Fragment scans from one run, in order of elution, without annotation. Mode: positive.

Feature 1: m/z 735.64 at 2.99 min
717.469 100
716.385 89
707.426 41
706.538 56
703.530 26
702.368 20
699.329 41
698.421 55
691.445 31
690.457 36
689.241 21
676.342 24
675.278 24
674.405 23
664.472 29
659.313 24
616.627 37
615.635 89

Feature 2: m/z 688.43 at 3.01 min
678.847 17
671.468 18
670.461 67
669.303 100
656.361 16
655.330 30
652.346 33
651.341 64
649.208 16
643.541 16
629.286 23
607.421 37
605.269 17
575.409 16
551.310 32
534.346 25
533.307 66
459.266 17

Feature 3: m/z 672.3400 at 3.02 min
654.447 68
653.380 100
640.362 20
639.397 20
636.468 26
635.357 81
633.291 20
628.369 24
627.417 26
614.323 22
613.274 73
611.384 27
591.479 30
566.835 52
559.179 73
555.420 54
549.297 69
517.321 24

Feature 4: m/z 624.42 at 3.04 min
614.654 28
607.450 16
606.371 69
605.420 100
604.726 15
592.446 22
591.316 30
587.387 27
586.698 17
579.369 18
555.423 14
552.314 16
551.120 30
544.429 18
543.329 39
534.406 22
533.411 52
519.398 16

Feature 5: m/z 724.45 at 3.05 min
707.609 47
706.367 96
705.458 100
692.523 21
691.465 33
688.338 47
687.187 80
680.403 39
679.385 39
665.305 37
643.531 28
611.370 51
607.431 23
603.404 28
594.461 21
588.442 27
587.547 97
551.486 30

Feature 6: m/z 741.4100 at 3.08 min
724.464 18
723.407 71
722.442 100
719.416 14
708.533 15
705.373 38
704.393 29
702.273 21
697.437 16
696.481 27
695.389 15
683.451 19
680.607 14
668.370 18
660.473 19
625.242 19
569.245 18
538.396 13

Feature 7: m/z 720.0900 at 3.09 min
703.526 25
702.420 64
701.342 100
688.455 16
687.426 34
684.410 16
683.425 52
682.667 16
681.422 13
675.343 31
673.115 30
661.295 21
637.368 17
587.589 15
555.347 12
547.426 14
539.418 24
538.287 19

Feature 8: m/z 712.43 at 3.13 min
703.227 15
695.306 23
694.342 100
693.413 77
692.809 15
679.543 27
676.338 32
675.289 44
674.502 16
673.199 26
668.377 32
667.385 30
653.375 21
651.382 54
631.301 14
599.400 79
582.375 20
581.363 29

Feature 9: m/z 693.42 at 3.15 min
676.503 16
675.441 100
674.488 67
661.457 19
660.465 24
657.420 32
656.254 45
649.575 17
648.555 28
635.353 24
634.231 19
633.257 27
610.332 26
577.410 29
576.443 27
573.489 17
572.585 46
561.259 17

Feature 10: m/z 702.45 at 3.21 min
692.460 14
685.463 20
684.392 59
683.398 100
666.377 29
665.356 61
663.324 16
658.405 21
657.414 17
655.386 16
643.418 13
622.456 14
621.445 23
569.479 13
536.441 22
534.328 13
533.339 12
503.450 29

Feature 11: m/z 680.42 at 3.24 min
662.374 95
661.348 100
648.380 21
647.395 50
644.287 30
643.297 49
637.368 24
636.360 25
635.387 42
621.474 30
599.323 25
598.306 18
597.369 39
561.417 18
549.345 18
548.272 28
544.480 22
543.507 79

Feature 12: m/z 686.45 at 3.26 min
669.506 23
668.420 84
667.408 100
654.419 19
653.371 21
650.236 35
649.232 69
647.220 18
642.463 25
641.434 20
627.295 19
625.097 18
606.483 43
605.568 94
603.367 19
573.490 21
560.468 16
554.322 18

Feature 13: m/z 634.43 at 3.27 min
617.514 19
616.357 72
615.315 97
601.339 49
598.313 47
597.332 100
595.340 23
590.410 29
589.318 27
576.400 29
575.391 67
561.464 28
553.394 32
552.374 19
551.333 67
513.423 20
466.338 28
373.206 18

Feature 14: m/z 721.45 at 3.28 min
711.385 22
703.454 88
702.440 100
698.718 14
689.581 16
688.485 25
685.327 35
684.336 38
677.387 20
676.487 24
663.340 25
661.057 18
601.450 15
589.277 22
555.387 23
540.455 14
539.451 15
538.402 23

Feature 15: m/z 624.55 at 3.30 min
614.971 26
614.356 31
606.418 100
605.439 90
592.553 18
591.691 16
588.491 26
587.476 23
580.360 15
579.425 27
577.496 15
552.268 28
551.307 41
549.364 17
544.556 16
534.379 27
533.395 52
508.516 23

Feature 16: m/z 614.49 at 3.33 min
596.358 27
595.338 47
582.463 31
577.396 12
569.372 12
567.341 23
564.463 14
556.413 26
555.338 79
533.389 17
532.330 38
531.353 100
513.339 17
510.356 11
509.396 36
488.379 11
451.413 16
450.224 11

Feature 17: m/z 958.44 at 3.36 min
941.335 6
940.374 7
939.351 3
926.371 6
925.381 13
914.466 13
913.779 5
880.360 10
845.279 100
828.270 31
827.196 14
799.359 4
767.143 3
731.360 2
713.335 4
682.484 5

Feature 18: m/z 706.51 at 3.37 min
688.385 26
687.317 30
670.240 18
669.251 20
662.516 9
661.428 10
648.579 6
647.286 12
646.425 8
626.402 6
625.417 8
587.576 100
577.421 6
574.387 7
560.604 7
559.348 6
507.486 11
446.372 9

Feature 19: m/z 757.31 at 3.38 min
748.301 30
740.404 92
739.427 99
738.415 99
734.356 21
725.382 21
724.387 35
721.393 32
720.374 100
713.475 26
712.597 26
698.346 19
677.548 22
657.371 18
643.451 16
637.406 19
625.289 39
591.341 23

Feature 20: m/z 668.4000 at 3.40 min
650.515 100
649.301 81
645.284 15
636.450 20
635.345 64
632.417 18
631.393 51
630.649 16
629.227 24
624.208 22
623.305 28
610.285 16
609.315 25
607.516 17
606.797 15
587.398 18
585.283 26
555.220 15

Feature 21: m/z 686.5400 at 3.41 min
669.709 10
668.338 66
667.402 86
654.361 16
653.267 16
650.308 33
649.267 41
648.421 16
642.457 13
641.439 23
627.278 21
606.488 34
605.498 100
573.326 18
570.362 11
560.496 12
554.323 15
459.321 12

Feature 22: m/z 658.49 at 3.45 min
641.356 22
640.392 91
639.364 100
625.415 36
622.390 25
621.360 55
619.354 26
614.428 34
613.279 35
611.233 30
600.464 25
599.358 33
578.418 22
577.501 52
543.399 23
542.496 21
535.369 88
531.397 22

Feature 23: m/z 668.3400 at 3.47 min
650.445 100
649.332 100
636.358 27
635.358 67
632.387 27
631.334 63
630.650 22
629.343 24
624.299 23
623.323 45
610.424 21
609.343 33
587.471 21
585.315 25
555.329 21
553.343 21
551.334 18
533.271 20

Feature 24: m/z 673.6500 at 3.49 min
664.099 21
656.404 38
655.397 100
654.478 68
641.388 34
640.388 53
637.458 47
636.432 32
635.324 22
629.477 23
628.533 42
613.366 23
593.418 22
567.740 23
560.383 24
559.431 76
542.265 28
541.322 24

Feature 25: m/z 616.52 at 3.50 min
606.756 40
599.384 24
598.407 100
597.393 82
584.436 20
583.510 27
580.355 27
579.289 30
572.483 30
571.335 38
570.291 29
569.336 38
557.341 24
556.417 36
555.436 57
535.478 20
534.381 23
533.325 37

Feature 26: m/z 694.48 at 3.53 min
684.662 32
677.309 27
676.323 100
675.418 99
662.586 28
661.396 32
658.450 49
657.335 79
655.340 30
650.508 34
649.421 45
635.432 63
614.417 25
613.353 31
611.515 31
577.471 25
573.479 30
562.250 33

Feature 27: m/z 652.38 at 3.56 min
634.434 51
633.361 100
620.383 50
619.293 30
616.357 27
615.333 72
613.173 42
608.438 18
607.475 21
594.301 12
593.310 27
592.605 12
591.345 15
577.501 12
572.334 13
571.416 13
533.323 19
500.291 19

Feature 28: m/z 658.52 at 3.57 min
641.425 18
640.371 100
639.360 95
625.363 23
622.465 40
621.341 62
619.383 27
614.467 19
613.412 27
611.256 24
599.386 22
577.409 55
575.376 20
553.343 18
543.439 30
535.522 69
534.651 26
531.318 24

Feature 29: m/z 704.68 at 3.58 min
687.412 44
686.455 100
685.396 93
672.304 28
671.373 28
668.292 63
667.389 48
665.192 25
660.444 41
659.606 30
658.452 23
645.198 23
624.502 29
623.566 26
589.372 22
538.418 40
504.393 29
503.302 63

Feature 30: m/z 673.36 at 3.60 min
663.400 25
656.456 22
655.453 100
654.359 88
641.469 22
640.387 69
637.370 41
636.305 50
635.455 27
629.443 25
628.553 34
614.270 36
613.284 30
592.469 22
560.405 25
559.306 87
550.419 27
541.406 29

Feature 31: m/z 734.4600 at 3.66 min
717.495 26
716.395 100
715.375 82
706.349 91
701.365 34
698.273 43
697.354 56
690.473 30
689.402 37
687.449 31
676.447 32
675.452 31
673.554 28
659.394 38
651.320 31
615.639 74
545.400 40
533.437 27

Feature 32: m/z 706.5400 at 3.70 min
689.475 9
688.414 24
687.388 40
678.807 7
670.340 13
669.367 21
667.210 10
662.424 8
661.429 12
660.329 7
659.274 9
647.318 12
625.368 8
591.460 7
587.525 100
577.428 7
560.499 8
507.491 14

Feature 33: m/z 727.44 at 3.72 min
710.345 28
709.343 91
708.348 100
695.497 18
694.550 21
691.397 41
690.330 48
688.368 22
683.374 27
682.294 26
666.649 24
647.409 21
646.366 24
641.587 54
611.461 22
601.403 19
595.475 22
545.263 19

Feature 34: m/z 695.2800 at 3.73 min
678.583 14
677.446 63
676.480 100
663.333 19
662.395 35
659.396 30
658.380 48
656.194 21
651.408 28
650.425 38
649.232 24
636.370 24
614.357 16
612.382 15
581.330 15
579.416 15
566.587 14
563.455 14

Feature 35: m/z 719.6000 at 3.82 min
702.479 33
701.402 100
700.466 95
699.654 19
696.792 18
687.399 35
686.406 34
683.341 45
682.333 32
680.711 18
675.291 29
674.327 21
673.242 18
636.387 18
587.381 21
547.472 19
538.364 63
536.365 19

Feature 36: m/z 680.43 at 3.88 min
663.200 19
662.345 76
661.286 100
647.384 43
644.393 31
643.360 51
641.359 17
637.283 18
635.455 29
599.328 31
597.315 40
561.283 23
560.396 20
559.358 18
549.357 19
548.352 24
544.472 21
543.503 53

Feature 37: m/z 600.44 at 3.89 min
582.390 40
581.365 50
571.124 14
568.495 20
567.317 21
564.393 46
563.353 100
562.613 19
555.401 24
553.434 26
539.405 16
519.457 35
518.347 13
517.419 19
487.347 14
486.349 20
467.406 17
466.335 54

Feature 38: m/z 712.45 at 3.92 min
695.542 15
694.366 100
693.283 79
680.471 20
679.526 33
676.262 29
675.240 54
673.171 24
668.396 22
667.308 46
654.439 22
653.467 16
651.404 49
631.483 21
629.404 30
599.433 81
582.378 21
581.373 24

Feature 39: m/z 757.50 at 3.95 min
740.333 92
739.333 88
738.368 87
725.370 19
724.403 30
721.333 35
720.280 100
713.261 26
711.206 18
698.303 24
685.511 18
684.443 18
677.498 33
641.315 18
626.402 22
625.344 21
591.262 31
572.486 20

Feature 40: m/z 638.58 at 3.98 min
621.361 10
620.360 73
619.394 100
606.488 16
605.375 23
602.306 18
601.350 22
594.436 12
593.429 17
580.414 10
579.276 29
578.339 10
558.363 17
557.406 12
551.229 17
533.370 21
513.364 12
499.329 15

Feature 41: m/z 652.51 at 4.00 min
635.384 19
634.356 67
633.368 100
620.339 73
619.293 41
616.376 37
615.377 48
614.551 13
613.301 23
608.410 16
607.515 25
593.220 38
592.317 16
571.484 23
569.329 20
533.341 17
520.486 13
500.344 15

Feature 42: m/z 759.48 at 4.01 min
749.336 20
742.365 59
741.475 100
740.549 97
727.455 46
726.478 38
723.456 41
722.358 62
720.392 30
715.445 19
714.300 27
686.081 17
678.470 26
676.394 22
643.393 25
551.311 21
533.344 22
503.494 18

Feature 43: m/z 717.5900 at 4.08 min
700.454 23
699.384 100
698.381 64
685.372 19
684.435 27
681.318 37
680.318 27
673.460 20
672.469 28
637.400 16
636.465 23
635.290 25
604.544 20
603.419 36
586.424 20
535.428 27
534.315 62
533.193 24

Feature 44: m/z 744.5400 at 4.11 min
727.419 21
726.445 100
725.371 92
712.422 34
711.271 24
708.411 43
707.432 66
706.650 19
705.336 18
700.471 26
699.420 36
686.465 21
663.492 29
661.350 22
627.269 22
612.410 26
533.572 21
426.262 21

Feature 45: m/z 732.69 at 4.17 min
715.521 30
714.451 97
713.452 100
700.428 29
699.398 56
696.471 47
695.413 61
688.483 25
687.432 31
672.524 23
671.369 22
651.587 52
650.492 28
649.411 28
550.499 22
549.349 34
545.491 28
503.423 29

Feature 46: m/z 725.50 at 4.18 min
708.358 23
707.340 64
706.396 100
693.187 21
692.343 31
689.323 46
688.394 37
681.504 26
680.429 34
664.403 19
658.559 15
644.297 27
612.441 19
611.421 49
609.383 15
594.439 22
593.301 24
588.618 25

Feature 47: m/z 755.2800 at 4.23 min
738.231 51
737.364 74
736.369 100
723.586 27
722.451 36
719.381 37
718.326 42
711.449 17
710.354 28
708.429 18
697.485 18
695.309 25
674.361 20
641.417 19
639.474 17
624.425 17
589.310 30
511.412 21

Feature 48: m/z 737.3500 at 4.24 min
727.309 13
720.529 14
719.444 52
718.455 47
704.469 16
701.373 19
700.367 31
693.335 16
692.387 31
678.326 14
665.330 26
664.266 100
657.412 14
656.294 19
654.261 18
623.374 14
616.566 21
533.443 11

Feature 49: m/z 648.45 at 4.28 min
630.456 45
629.332 58
619.359 13
616.381 13
615.315 20
612.329 21
611.320 59
609.283 28
603.483 20
589.306 13
568.430 21
567.378 36
565.370 43
535.363 17
532.336 19
531.332 18
528.541 36
527.500 100

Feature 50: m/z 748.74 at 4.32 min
731.485 38
730.375 100
729.446 100
716.492 34
712.336 36
711.286 29
704.124 31
703.262 20
690.427 18
689.439 35
687.307 23
668.507 17
667.653 32
665.243 23
617.377 21
616.380 21
548.500 26
547.422 91

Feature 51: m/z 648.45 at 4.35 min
631.551 15
630.440 39
629.428 54
616.382 14
615.417 20
612.357 25
611.307 60
609.321 30
603.389 15
568.418 19
567.372 47
566.419 19
565.404 51
535.282 13
532.359 20
531.305 24
528.542 39
527.487 100

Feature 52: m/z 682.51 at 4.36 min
672.620 21
665.515 17
664.378 93
663.453 100
650.446 17
649.381 29
646.421 31
645.401 50
644.494 13
643.285 21
638.531 30
637.402 30
623.342 16
601.322 17
599.324 27
551.454 20
549.179 19
517.439 16

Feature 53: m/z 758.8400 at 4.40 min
748.751 27
742.382 16
741.544 46
740.430 100
739.361 61
726.507 34
725.444 21
722.481 45
721.328 38
720.474 16
714.354 17
713.418 17
699.483 12
678.487 15
677.475 23
627.340 12
626.288 15
507.398 13

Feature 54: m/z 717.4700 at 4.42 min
699.342 82
698.409 100
684.441 17
681.356 29
680.469 39
673.349 23
672.283 35
637.452 18
636.416 25
635.319 21
603.395 57
601.394 16
596.344 20
586.353 21
585.329 24
535.451 31
534.388 61
533.332 19

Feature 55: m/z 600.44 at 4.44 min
582.381 35
581.305 48
568.470 18
567.391 15
564.361 29
563.391 100
561.325 12
555.419 17
553.313 25
550.394 14
541.335 13
527.263 14
519.548 36
518.377 15
517.415 16
486.265 22
467.422 18
466.368 45

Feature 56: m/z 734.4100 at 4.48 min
717.634 22
716.472 100
715.345 92
707.370 21
706.469 93
701.419 32
698.375 33
697.401 59
690.657 34
689.400 28
687.262 27
676.204 21
659.427 21
654.456 21
651.287 20
615.507 60
603.343 21
545.359 31

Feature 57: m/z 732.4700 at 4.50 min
722.350 21
715.360 24
714.311 83
713.311 100
700.372 36
699.333 61
696.385 26
695.421 48
694.598 24
693.351 26
688.359 23
671.271 21
652.309 24
651.501 38
649.477 32
613.313 22
549.294 34
503.413 25

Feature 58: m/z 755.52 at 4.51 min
738.379 60
737.380 53
736.468 100
723.441 22
722.359 31
719.246 51
718.321 40
711.450 19
710.372 35
709.163 18
680.615 20
675.426 19
674.345 17
641.330 22
639.474 18
623.424 30
589.202 35
511.442 18

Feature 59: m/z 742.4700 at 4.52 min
725.464 24
724.483 69
723.562 100
722.939 28
710.496 34
709.475 26
706.425 34
705.412 49
704.650 22
698.432 26
697.510 38
696.584 18
683.062 17
625.210 33
611.270 19
610.426 19
511.353 17
399.284 33

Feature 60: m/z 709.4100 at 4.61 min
692.302 31
691.383 72
690.419 76
676.285 19
673.280 49
672.378 53
665.452 28
664.436 30
651.288 22
629.492 19
628.395 23
626.340 21
593.360 20
589.478 30
588.615 100
587.873 39
577.337 20
508.434 23

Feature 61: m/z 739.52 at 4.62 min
730.115 21
722.529 26
721.416 100
720.376 81
707.410 20
706.419 23
703.363 38
702.346 61
695.501 34
694.383 42
679.258 19
667.288 37
666.314 73
659.571 19
658.427 37
657.255 22
625.380 26
573.300 19

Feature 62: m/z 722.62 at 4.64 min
705.451 40
704.381 100
703.396 88
690.396 22
689.416 31
686.386 40
685.355 51
684.526 26
683.357 29
677.464 33
663.397 27
641.415 20
622.432 17
603.588 24
590.503 20
587.583 64
539.387 22
533.419 24

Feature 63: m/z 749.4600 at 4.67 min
732.380 17
731.421 76
730.407 100
717.317 17
716.256 33
713.379 39
712.404 63
705.552 38
704.331 20
690.421 17
689.357 20
687.386 19
669.432 17
668.479 23
633.321 19
617.373 32
548.545 29
533.719 17

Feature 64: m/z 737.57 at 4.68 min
720.412 36
719.390 100
718.472 84
705.290 25
704.356 30
701.286 32
700.409 36
693.380 28
692.340 44
677.170 33
666.326 23
665.290 53
664.270 90
657.405 27
656.439 25
623.376 19
616.485 38
615.473 23

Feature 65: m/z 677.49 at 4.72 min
660.463 23
659.342 100
658.421 67
644.292 28
641.397 55
640.384 33
633.443 26
632.361 58
619.464 24
597.432 46
596.473 35
595.380 27
570.093 26
563.361 23
561.429 28
560.318 61
545.348 28
459.310 28

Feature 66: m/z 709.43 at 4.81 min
699.663 16
692.311 27
691.365 78
690.358 62
677.323 23
676.243 28
673.303 46
672.227 45
670.282 15
665.440 24
664.378 18
651.373 15
628.348 15
593.279 16
589.487 39
588.552 100
587.545 26
385.317 15

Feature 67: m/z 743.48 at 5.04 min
734.703 18
726.429 34
725.490 83
724.460 100
711.427 34
710.460 40
707.231 60
706.276 55
699.386 20
698.375 39
663.390 26
660.394 16
629.401 17
627.359 21
611.261 22
554.283 18
538.529 17
528.489 18

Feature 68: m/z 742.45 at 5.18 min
725.429 18
724.501 51
723.433 100
714.362 18
713.492 22
710.443 29
709.216 28
706.322 30
705.311 60
703.307 17
698.533 18
697.472 24
696.269 18
661.259 22
625.319 18
610.473 22
569.241 17
399.336 22

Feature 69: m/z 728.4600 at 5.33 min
711.445 38
710.392 93
709.422 100
705.899 23
695.519 27
692.277 38
691.248 58
689.462 18
684.388 16
683.455 23
647.413 20
642.514 22
641.443 35
615.349 19
596.345 27
569.091 17
562.325 17
533.490 18

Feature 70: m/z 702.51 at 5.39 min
685.511 20
684.364 85
683.417 100
669.344 29
666.319 41
665.291 53
664.390 19
663.086 21
658.456 16
657.400 19
643.302 22
621.420 27
619.172 24
588.284 19
582.641 16
537.327 17
536.327 28
503.461 25

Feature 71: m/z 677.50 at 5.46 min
660.568 22
659.325 100
658.475 63
645.219 23
644.354 25
641.284 48
640.316 48
633.380 22
632.395 37
597.343 38
596.362 25
595.350 31
594.313 22
570.221 40
561.417 25
560.488 49
545.257 28
459.420 23

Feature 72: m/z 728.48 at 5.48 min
711.471 41
710.405 100
709.421 97
708.814 20
695.318 55
692.342 33
691.402 61
689.429 20
684.437 25
683.426 33
681.121 25
648.416 28
647.391 27
641.534 36
615.510 22
597.428 23
596.382 61
533.412 23

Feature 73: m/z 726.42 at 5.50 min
716.581 20
708.464 99
707.511 100
706.809 25
694.673 24
693.717 26
690.404 41
689.308 67
687.363 24
682.403 21
681.327 33
645.427 36
643.224 24
613.399 26
612.383 32
610.293 18
609.403 20
594.429 19

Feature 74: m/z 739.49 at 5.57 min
729.681 19
722.444 34
721.486 87
720.471 100
706.712 20
703.479 38
702.444 50
695.396 32
694.373 39
680.281 19
678.994 29
667.282 42
666.339 49
658.384 30
657.344 21
656.441 22
625.357 31
573.359 20

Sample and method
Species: Pseudoalteromonas sp. OT59 and Penicillium citrinum
MS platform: LTQ FT
Preparation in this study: Crude extracts of monocultures and co-culture interface, LTQ FT mass spectrometer, MS/MS data-dependent acquisition; n-butanol extraction for interface sample.
Treatment: co-culture
Data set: Interaction between Pseudoalteromonas sp OT59 and Penicillium citrinum
